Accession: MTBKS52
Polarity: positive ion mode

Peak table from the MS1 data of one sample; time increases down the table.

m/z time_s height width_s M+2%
500.525 1045 1.3e1 5 -
435.391 1045 6.5e0 7 -
540.556 1045 4.6e1 5 -
543.468 1045 2.4e1 4 -
484.488 1045 1.9e1 5 -
250.174 1045 1.2e1 4 -
105.956 1045 1.2e1 4 -
700.661 1046 4.1e1 6 -
546.505 1046 3.5e1 6 -
558.498 1046 2.3e1 5 -
463.398 1046 1.4e1 5 -
522.505 1046 4.5e1 11 -
508.494 1046 3.4e1 9 -
673.631 1046 3.3e1 2 -
498.490 1046 2.1e1 6 -
495.466 1046 2.1e1 9 -
479.439 1046 1.8e1 5 -
745.706 1046 1.5e1 5 -
536.518 1047 4.7e1 7 -
713.666 1047 1.5e1 6 -
741.708 1047 1.5e1 4 -
557.580 1047 1.1e1 6 -
656.617 1047 4.4e1 6 -
549.514 1047 4.3e1 8 -
587.519 1047 3.3e1 3 -
597.623 1047 2.5e1 7 -
597.509 1047 2.3e1 4 -
583.494 1047 2.1e1 5 -
565.554 1048 4.9e1 9 -
674.649 1048 4.6e1 7 -
686.653 1048 4.2e1 7 -
670.636 1048 3.2e1 5 -
533.473 1048 2.7e1 4 -
449.380 1048 1.3e1 7 -
702.674 1048 4.2e1 5 -
704.696 1048 3.9e1 4 -
509.477 1048 2.4e1 4 -
642.596 1049 4.1e1 12 -
657.608 1049 3.8e1 11 -
659.632 1049 3.3e1 8 -
